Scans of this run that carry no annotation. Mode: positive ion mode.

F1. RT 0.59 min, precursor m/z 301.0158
107.0615 16
108.0692 24
169.0631 7
170.0710 6
184.0743 4
185.0820 48
186.0895 100
187.0921 9
187.1438 6
204.0316 13
206.0310 6
219.0425 6
221.0592 54
222.0600 6
223.0560 18

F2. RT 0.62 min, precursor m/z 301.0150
107.0612 15
108.0685 28
159.0794 5
169.0635 8
170.0691 5
185.0826 59
186.0899 100
187.0932 12
204.0315 16
206.0306 6
219.0443 12
221.0587 58
222.0614 6
223.0564 19

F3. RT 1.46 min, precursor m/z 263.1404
52.9030 10
96.0535 10
99.0413 10
103.0547 29
116.9840 10
119.0505 12
120.0811 100
121.0863 11
123.0782 10
124.9672 10
127.0557 11
127.1027 14
129.0531 10
142.0637 10
143.0927 10
144.0845 15
148.1175 15
152.0796 10
155.9797 10
157.0740 12
163.0514 10
165.9859 11
168.9311 11
169.0138 10
169.9246 14
172.9462 11
173.0822 10
189.0819 11
211.0698 10
222.0935 10
227.0950 10
230.0280 11
235.8985 11
241.8863 10
247.1516 12
260.0595 13

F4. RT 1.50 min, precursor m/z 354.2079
91.0562 12
92.0556 6
101.1173 8
111.9989 6
118.0722 6
119.0504 17
128.0713 9
128.0892 6
129.1029 43
132.0875 6
136.0757 100
137.0748 11
138.0706 6
147.0439 12
148.0459 7
152.1065 6
173.0900 7
176.8737 6
199.1427 12
210.1593 9
215.1370 7
216.0856 7
222.1217 7
226.1464 6
238.1600 7
239.1512 14
256.1663 7
258.0705 7
265.0038 7
283.0222 7
292.1225 7
310.1266 6
321.1954 8
331.2043 10
338.2217 9
339.2006 8

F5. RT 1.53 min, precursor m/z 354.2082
91.0536 9
112.1378 7
119.0492 18
129.1017 51
130.1048 17
136.0755 100
147.0440 11
148.1151 8
149.0528 8
164.1931 8
165.9758 8
169.0139 7
175.0413 8
181.0962 17
181.1302 11
189.1039 8
195.0653 8
199.1452 8
200.1732 12
202.0895 12
205.1449 7
222.1188 9
239.1510 13
240.1339 23
241.1430 8
250.1137 8
256.1661 14
257.0201 7
275.0952 12
280.1359 8
290.3188 10
311.2001 12
312.8598 8
321.1964 17
339.2033 11
339.2312 9

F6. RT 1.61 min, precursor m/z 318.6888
91.0564 18
95.0276 11
107.0470 21
111.0857 12
118.0631 26
119.0512 58
129.1030 87
136.0745 100
136.9308 11
137.0817 30
139.0064 12
147.0508 16
147.1001 13
157.1337 11
164.0682 12
165.0923 11
166.1010 11
173.1262 17
174.0994 12
195.1373 16
199.9706 13
200.0437 11
212.0084 11
222.1226 12
225.0090 12
229.1545 16
230.9406 15
233.1588 13
234.1250 11
237.1366 13
239.1483 18
240.1350 14
248.1808 12
257.0486 12
285.8946 17
301.1714 12

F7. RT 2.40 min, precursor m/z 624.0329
393.9717 4
475.9896 4
477.9878 8
540.0057 19
558.0162 9
622.0283 100
624.0325 4

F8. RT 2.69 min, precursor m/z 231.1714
59.9545 8
103.0544 7
113.9616 7
115.0507 9
117.0597 19
118.0631 7
120.0820 8
128.1312 7
129.0486 7
130.0651 32
134.0664 8
141.0699 15
143.0718 65
143.1165 7
144.0779 28
145.0851 9
149.0625 10
154.0661 23
155.0813 11
155.9103 7
156.0794 19
157.0885 21
158.0967 100
159.0974 24
167.0691 19
167.9508 7
168.0788 51
169.0844 7
169.9273 7
170.0558 12
170.0911 7
178.9125 8
183.0008 7
186.1089 8
187.0701 7
197.0998 8

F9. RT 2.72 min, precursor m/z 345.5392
60.9466 19
68.8912 16
97.0789 17
101.1113 16
110.0726 100
111.0731 18
112.0871 19
117.0592 15
129.1009 27
136.0887 41
137.0879 15
138.1033 15
141.1061 28
151.0420 15
152.0703 28
166.0608 31
171.0354 14
175.0823 23
181.1084 22
186.1204 22
189.0434 14
192.0761 22
199.1226 15
201.1147 25
203.1425 14
209.1021 44
225.1703 21
229.0131 14
229.1064 14
237.1287 26
238.0786 14
251.1551 15
253.1607 17
258.8396 15
303.6925 14
303.7157 14

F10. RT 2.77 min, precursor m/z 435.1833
44.9701 10
52.0233 11
110.0743 10
112.0768 10
120.0814 14
121.0672 13
122.1633 11
146.0564 10
150.0932 18
153.0968 9
159.1092 17
160.8557 11
165.0985 10
175.1280 10
178.0945 9
181.7928 11
185.1655 12
205.0765 10
240.1708 11
260.0595 9
269.3310 11
285.1229 10
316.1274 11
316.1620 10
318.1239 10
327.1820 12
347.1836 11
350.1810 11
353.9903 10
355.2049 9
361.1471 37
362.1452 21
365.1837 10
374.0110 10
395.2079 10
435.1827 100

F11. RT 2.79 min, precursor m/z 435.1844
110.0701 10
120.0843 10
121.0648 12
129.1000 9
130.0667 9
136.0767 10
139.0557 7
167.0879 7
175.0899 7
182.0475 7
185.1668 10
193.1129 7
197.0655 7
207.1188 7
213.0733 6
216.1003 14
226.1585 7
234.0613 6
245.0979 10
253.1166 6
257.8142 9
273.1547 7
287.1091 9
296.1631 7
298.0921 8
309.1580 6
311.1687 10
320.1338 8
329.1337 9
344.9300 7
354.6888 7
361.1515 37
362.1516 11
401.7094 7
433.1841 9
435.1861 100

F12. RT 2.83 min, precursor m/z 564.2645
95.0605 10
99.0314 9
102.0527 12
120.0818 16
153.1034 19
155.0848 10
171.1082 8
186.0938 12
187.1069 100
188.1116 10
197.1276 7
222.0667 8
231.1070 17
232.1128 10
237.1229 7
249.1253 40
249.1656 7
250.1227 9
259.1063 12
266.8799 8
268.1121 8
270.1456 10
288.1506 14
292.0449 8
294.1499 7
298.1330 10
316.1802 7
330.8631 7
341.0276 7
352.1437 8
353.1665 7
378.1585 13
380.0743 8
412.8282 7
474.1399 8
524.7023 8

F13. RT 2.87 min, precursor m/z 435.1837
92.0785 8
110.0715 26
120.0813 11
129.1031 18
130.0848 7
136.0759 14
137.0808 12
151.0273 9
158.1370 7
162.0630 8
166.0653 13
166.1140 9
179.0639 8
180.9709 9
189.9740 7
197.0680 10
201.1163 8
224.9792 8
230.0702 7
232.1190 7
235.1176 9
237.1382 10
238.1448 8
240.0874 8
243.1586 11
273.0265 7
287.1079 9
296.8784 8
304.1228 7
332.1299 10
337.0895 8
339.2205 7
341.1783 8
354.1087 7
361.1470 46
435.1835 100

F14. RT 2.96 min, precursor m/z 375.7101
91.0684 19
110.0677 29
120.0813 100
121.0870 23
129.1031 60
130.0657 35
140.1138 18
141.1012 54
146.0591 49
155.1145 25
159.0900 18
163.0810 25
166.0901 26
168.1154 17
169.1223 17
183.1146 28
185.0838 17
186.1279 25
195.1438 23
200.1403 38
209.0636 17
214.0945 24
224.1391 21
241.1582 17
249.0175 20
252.1389 22
252.1650 25
255.0717 27
259.1756 25
259.2036 17
261.1247 23
269.1598 26
302.6738 17
331.2211 21
342.1844 18
357.0810 18

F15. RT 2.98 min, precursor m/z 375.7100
103.0543 20
110.0742 26
113.1051 9
120.0805 100
121.0836 10
122.0600 12
129.1027 33
130.0637 12
140.1064 13
141.1057 16
144.9629 10
155.1176 14
157.1038 10
159.0917 20
166.0876 14
167.0845 9
168.1178 13
183.1151 20
186.1215 12
200.1348 27
201.1227 10
201.1416 12
211.0515 12
215.1049 12
221.1286 12
224.1629 10
228.1309 11
230.0824 9
237.1261 9
248.1400 11
251.1396 9
252.1685 12
266.0321 13
287.1663 15
339.2020 10
339.2423 9

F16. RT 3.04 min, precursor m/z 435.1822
110.0688 15
120.0832 12
122.0667 12
129.1025 18
136.0733 16
138.1299 10
146.0597 10
155.0865 13
155.1221 15
179.1280 10
186.1287 10
209.1385 10
215.1302 11
220.1066 11
223.1508 12
227.0958 19
237.1299 19
238.0989 12
239.1460 12
240.1224 14
244.0912 16
247.1456 10
248.0151 10
254.1427 14
264.0497 10
267.1524 10
277.1477 12
305.1580 13
314.1085 10
329.1791 12
347.0363 17
352.2096 10
361.1475 36
365.0566 11
426.1692 10
435.1830 100

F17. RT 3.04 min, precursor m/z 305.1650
103.0534 9
110.0714 10
111.0918 10
120.0802 42
126.0964 10
128.1049 24
129.1027 100
130.1084 8
136.0757 12
139.0871 18
147.0671 11
152.9610 8
159.0939 25
166.0891 9
173.1279 48
178.0548 8
183.1099 18
184.1071 29
190.1303 10
191.0849 10
198.1226 11
202.0159 15
203.1483 8
207.1552 8
208.1024 9
209.0924 52
214.1308 10
221.1615 11
226.1190 33
227.0995 10
227.1234 9
244.1332 14
245.1300 11
260.1266 11
277.1549 9
285.0425 8

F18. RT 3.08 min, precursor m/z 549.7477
110.0710 69
120.0808 19
132.1032 33
136.0861 53
151.0518 19
166.0615 32
167.0828 53
180.0789 22
181.1059 84
184.1156 23
192.0776 60
203.1385 33
209.1019 100
210.1032 27
212.1028 59
238.1201 55
240.0967 23
266.0787 20
267.0166 18
284.1246 18
288.1333 19
293.1161 25
308.1717 44
334.1369 25
343.1267 23
344.1478 19
351.2021 18
394.1673 20
398.2126 19
416.6812 34
426.6702 21
429.6884 23
467.1938 22
468.1891 19
538.2217 44
539.2310 29

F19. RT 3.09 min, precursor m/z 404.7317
101.0713 9
110.0734 11
119.0801 9
120.0814 100
121.0787 13
128.1065 17
129.1022 98
130.1079 20
136.0760 10
139.0791 9
143.1197 10
171.1120 12
173.0927 8
173.1294 50
185.1626 10
186.0909 9
186.1241 10
191.1173 20
193.1196 8
198.1224 13
214.0485 10
216.1319 21
217.1308 16
220.1120 9
226.1571 9
230.1132 17
233.1456 21
237.1353 10
239.1483 21
240.1315 15
261.1345 9
310.1710 11
341.1814 9
361.2460 9
379.1994 8
397.2113 9

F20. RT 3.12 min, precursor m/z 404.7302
101.0720 16
119.0831 13
120.0831 74
121.0810 13
128.1081 15
129.1024 83
130.1052 19
136.0775 19
142.1218 21
143.1154 15
152.1421 17
166.0601 21
171.1160 14
173.1283 100
174.1293 15
185.1301 13
187.0684 16
187.1037 13
191.1168 17
197.1266 17
198.1240 16
201.1232 17
216.1333 32
219.1278 18
221.1248 18
223.1066 15
226.1158 13
239.1471 14
240.1360 17
283.1372 13
300.1615 13
310.1736 33
352.0692 13
361.2385 13
379.1798 13
397.2104 15

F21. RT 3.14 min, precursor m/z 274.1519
88.0718 14
101.0613 20
103.0533 18
115.0560 20
130.0664 100
131.0774 14
132.0601 13
144.0797 27
146.1147 12
151.0835 14
152.9504 12
156.0790 32
157.0747 18
162.1035 14
163.0844 12
166.0883 14
169.0164 13
169.0370 13
174.1033 19
174.1313 12
175.1126 12
183.1299 12
188.0664 13
190.0498 14
199.0662 13
200.1084 17
202.0842 33
202.1227 14
204.0359 16
209.1067 19
212.1154 13
229.1335 19
239.1172 13
252.0096 15
256.1219 19
274.1525 51

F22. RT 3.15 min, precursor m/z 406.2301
103.1239 18
110.0720 21
120.0814 54
121.0832 18
129.1022 100
130.0485 16
130.1008 21
136.0779 21
156.0743 19
157.0943 26
164.0707 27
166.0571 16
173.1281 94
185.1277 18
187.0708 23
187.1060 21
191.1174 31
213.1010 25
216.1338 21
227.0800 23
239.0947 21
240.1319 16
242.7806 18
258.1365 24
263.0910 17
263.1362 25
266.1835 53
272.1174 17
315.1244 18
315.1985 22
315.3891 19
322.1802 20
323.1707 21
341.2310 22
366.2593 17
369.9930 19

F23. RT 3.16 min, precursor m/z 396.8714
101.0729 7
103.0553 20
110.0720 55
111.0738 6
120.0816 100
121.0863 13
129.1022 15
130.0858 13
136.0743 6
141.1031 9
147.1131 8
156.1013 6
167.0923 13
179.0921 6
182.1299 7
183.1131 14
195.0880 21
197.1040 6
198.0891 8
200.1005 7
200.1377 7
201.1233 24
207.0845 7
216.0964 6
217.0927 10
218.1037 6
225.0981 16
234.0959 8
246.1790 7
282.1169 22
292.1067 9
351.1412 6
353.1570 12
363.7038 6
369.1496 11
370.1841 6

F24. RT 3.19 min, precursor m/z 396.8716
103.0559 15
110.0723 22
111.0756 4
115.0873 4
120.0813 100
121.0828 6
129.1028 8
130.0879 9
141.1031 6
147.1132 8
167.0915 9
183.1131 6
195.0874 14
197.1015 9
198.0850 4
200.1004 5
201.1231 27
208.0698 8
225.0971 14
233.1238 4
246.1804 4
254.1216 4
264.1118 13
282.1183 17
351.1503 5
353.1571 7
357.2117 6
369.1488 5

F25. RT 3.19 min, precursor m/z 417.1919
103.0575 11
110.0713 42
120.0812 100
121.0819 14
143.1205 7
152.0784 6
153.1033 6
157.0610 7
161.0861 7
166.0576 7
167.0912 10
181.0961 6
183.1093 6
187.1424 14
190.0872 6
195.0858 20
197.1057 20
201.1236 16
207.0899 8
217.0951 12
218.1016 6
223.0835 7
225.0979 25
226.1574 7
227.1128 6
229.1526 8
235.1067 7
247.1221 6
269.1172 6
277.1208 6
281.1074 7
282.1169 12
283.1057 6
317.1918 6
407.1924 6
408.1746 6

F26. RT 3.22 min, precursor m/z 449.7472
98.0628 19
110.0740 13
116.0709 37
129.1027 100
130.0847 14
133.0578 13
136.0740 25
143.0805 33
147.1093 16
152.1105 17
161.0895 32
165.1009 22
171.0759 22
173.1284 31
183.1078 12
185.1711 17
187.1101 17
189.0849 26
192.9967 12
198.1272 13
213.1603 14
215.1405 15
216.1331 32
221.1169 13
238.0762 14
247.1140 12
253.1354 14
270.1452 13
294.1566 13
303.1743 13
310.1774 24
311.1758 14
332.2251 12
339.0739 12
384.1921 12
397.2100 20

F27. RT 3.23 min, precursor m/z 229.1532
145.0656 6
153.0558 10
154.0651 49
155.0677 15
156.0614 4
179.0582 8
180.0645 5
181.0759 100
182.0788 24
183.0785 5
199.0864 64
200.0901 22
209.0672 6
214.0942 5
227.0825 6

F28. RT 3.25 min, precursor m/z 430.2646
83.9520 16
113.1081 22
120.0797 16
129.1048 18
131.1207 18
136.0751 44
137.0774 20
143.1168 25
150.0835 16
155.1183 29
157.1311 47
164.0728 40
173.1294 73
174.1377 20
183.1133 100
184.1181 38
185.1283 16
185.1634 50
194.0892 18
200.1381 56
201.1282 19
203.1347 32
211.1067 51
215.1418 17
221.1293 43
228.1356 65
229.1243 27
229.1518 68
230.1206 20
240.1382 19
243.1390 32
261.1055 22
271.1019 17
295.1512 17
296.1920 20
380.1033 19

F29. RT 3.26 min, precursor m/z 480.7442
100.1184 19
117.0850 20
129.1009 64
130.0634 24
132.0796 60
136.0768 34
141.0670 20
157.0632 32
157.1163 22
159.0906 100
169.0981 21
171.1127 25
178.0971 25
185.0950 33
187.0827 49
215.1389 83
216.1489 19
216.1725 20
223.1539 20
230.1284 55
240.1342 25
258.1228 21
268.1776 22
269.1580 24
272.0927 23
297.1573 20
298.1602 23
312.6909 22
328.1223 20
377.1407 24
405.1725 43
442.1657 26
454.2119 21
457.2469 20
462.2223 20
479.2095 71

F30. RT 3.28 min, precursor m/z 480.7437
101.0714 19
110.0731 20
113.0849 17
128.1087 16
129.1011 58
130.0666 25
132.0829 21
136.0752 35
150.0591 17
157.0564 17
159.0889 40
169.1343 17
170.0615 30
171.1118 17
173.1058 17
200.1033 25
215.1391 100
226.0705 17
230.1306 20
232.0070 19
233.0254 17
237.9669 16
246.1091 17
280.1304 16
307.1375 17
313.1129 30
343.1167 23
356.1915 19
365.1459 28
383.2122 18
401.2371 18
405.1754 21
454.2155 30
463.7311 27
465.2273 17
479.2088 88

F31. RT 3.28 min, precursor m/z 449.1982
63.0248 15
120.0807 100
120.1047 19
123.0790 27
128.1057 22
129.1027 45
130.1007 15
136.0791 44
136.1110 16
140.0835 19
153.0961 19
159.0762 20
161.0895 19
168.1028 18
173.1264 26
183.1434 16
185.1656 17
187.0742 17
213.0744 24
215.1437 17
216.1353 19
219.1467 16
227.1130 16
229.0222 14
235.1081 46
241.1635 14
251.0729 17
251.7226 15
255.1386 16
265.1513 17
341.2387 19
351.1897 17
430.6563 18
441.1600 16
447.2365 15
449.1998 91

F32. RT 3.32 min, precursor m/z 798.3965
120.0798 14
187.1066 49
197.1268 32
209.0908 17
210.1026 15
212.1054 13
213.1097 15
215.1377 23
230.1165 25
231.1146 13
252.0984 14
268.1712 15
286.1792 18
297.1583 13
298.1395 15
315.1668 35
316.1698 24
343.2001 23
353.1406 13
355.1952 86
356.2090 20
383.1949 46
384.1974 27
421.6820 12
438.2317 12
466.2289 100
480.5197 12
484.2401 75
485.2475 13
537.4047 14
553.0833 13
582.9214 14
594.2906 35
595.2936 17
612.2947 23
622.0214 14

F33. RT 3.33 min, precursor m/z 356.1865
110.0683 34
112.0870 15
120.0823 22
121.0839 17
124.1132 23
136.0748 25
141.1056 16
147.0453 18
150.0883 20
155.1186 22
156.0766 14
165.1572 14
169.1382 17
178.0818 21
183.1131 21
186.1686 15
192.0133 16
195.0858 22
195.1068 18
196.0951 21
200.1384 35
215.1371 15
227.0022 15
237.0785 18
239.1476 17
247.1735 15
257.1130 29
258.1110 24
262.1312 23
265.0826 17
270.0850 21
279.0994 32
280.1059 53
293.1266 15
311.1289 23
356.1820 100

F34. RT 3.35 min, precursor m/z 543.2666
110.0716 55
120.0677 9
129.0992 8
136.0826 7
138.0659 9
155.0776 8
171.1545 8
183.0789 7
186.1210 7
187.0673 9
195.0869 26
215.1373 9
223.0811 8
225.1497 8
230.1597 6
233.1325 8
237.1329 10
265.1205 12
279.1337 100
279.1778 7
280.1339 20
281.7331 6
285.1398 7
296.1381 7
306.1248 12
322.1543 8
324.1332 16
336.2041 41
337.2102 9
393.2264 7
439.1590 19
440.1585 13
482.1945 8
483.2014 12
510.1910 23
511.1871 8

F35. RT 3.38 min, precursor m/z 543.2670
110.0719 39
129.1044 9
136.0748 16
143.1141 8
155.0923 9
156.0741 14
160.0776 8
166.0533 8
167.0881 10
171.1500 9
182.0836 9
185.1637 8
195.0875 33
215.1370 11
223.0799 10
232.1054 9
253.1200 11
263.1813 9
269.1189 8
271.1706 8
279.1331 100
280.1382 25
284.0933 9
302.0953 13
318.1900 12
324.1282 16
334.1530 8
336.2013 34
393.2305 9
423.2100 15
439.1544 16
440.1596 16
465.0943 10
482.1957 14
494.2548 9
510.1964 11

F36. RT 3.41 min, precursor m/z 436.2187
110.0725 75
120.0813 89
129.1034 16
136.0769 11
141.0992 14
143.1219 12
169.0962 56
171.1134 9
181.0991 17
185.0635 9
186.0901 31
186.1213 9
204.1038 9
209.1010 24
209.1346 17
220.1103 9
227.1127 100
228.1170 13
231.1136 52
232.1093 13
237.1313 11
244.0923 9
244.1262 9
249.1237 60
259.1075 11
270.1451 14
290.1633 10
308.1714 10
326.1817 19
336.1659 13
360.1603 14
377.2330 13
397.2179 11
405.2163 16
406.1869 9
411.2052 9

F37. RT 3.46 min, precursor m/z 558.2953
110.0728 100
111.0751 18
120.0807 52
121.0864 17
129.1021 64
136.0779 20
166.0885 18
167.1158 20
176.1064 15
178.1358 47
183.1163 15
201.1251 15
211.1395 16
214.1111 17
221.1336 15
223.1551 52
224.1584 39
229.1209 18
229.1525 16
230.0765 26
230.1159 19
233.0954 19
237.1251 35
245.0799 16
250.1689 16
251.1483 48
252.1593 18
300.1499 16
343.1623 61
348.1570 16
393.2112 16
435.2173 17
440.2285 20
453.2336 16
480.2220 16
549.2880 18

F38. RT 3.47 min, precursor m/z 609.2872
120.0809 100
129.1023 23
143.1159 36
157.0631 15
162.0918 15
171.1083 27
173.0605 15
173.1295 39
201.1238 27
203.1375 17
207.1114 27
217.0994 13
233.1462 18
235.1048 30
240.1354 17
258.1414 13
260.0871 44
260.1366 13
275.1751 31
286.1371 40
303.1717 21
327.1632 15
332.1227 28
345.1761 20
355.1627 15
357.1841 15
373.1726 15
390.1819 14
407.1537 44
408.1564 29
418.1965 21
475.2222 22
492.2434 47
493.2484 26
520.2394 17
609.2851 16

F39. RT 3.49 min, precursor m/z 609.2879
120.0813 100
121.0813 13
132.1051 12
143.1165 12
162.0940 11
171.1143 15
173.0596 14
173.1292 35
188.1386 14
201.1204 27
203.1326 17
207.1176 24
216.1410 11
217.0997 11
235.1098 22
236.1109 11
253.1092 13
258.1429 10
260.0875 58
260.1298 12
270.1455 15
275.1730 13
288.1548 12
303.1672 26
320.1944 11
332.1245 13
347.1814 11
350.1349 15
351.1483 11
373.1694 21
407.1582 14
417.1722 20
475.2188 14
492.2418 42
520.2405 11
609.2902 12

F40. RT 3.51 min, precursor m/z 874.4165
171.0733 9
189.1296 8
213.0854 30
284.1227 26
286.1407 12
314.1334 6
326.1076 15
327.1729 6
343.1159 11
355.1665 10
356.1612 7
383.1877 10
401.2015 100
401.3077 5
402.2054 39
403.2081 6
411.1860 6
428.2166 5
429.1878 5
438.2003 12
446.2290 9
456.2076 19
458.2254 6
472.2044 6
474.2248 8
502.2483 14
503.2535 6
536.2536 7
553.2624 7
589.2896 9
686.3036 6
729.3405 5
757.3274 16
758.3410 7
838.4186 6
874.4099 21

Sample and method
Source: Homo sapiens
Instrument: maXis
Study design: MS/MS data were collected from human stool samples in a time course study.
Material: stool
Method: maXis instrument, MS/MS
Dataset: Human Stool Study from Human Stool
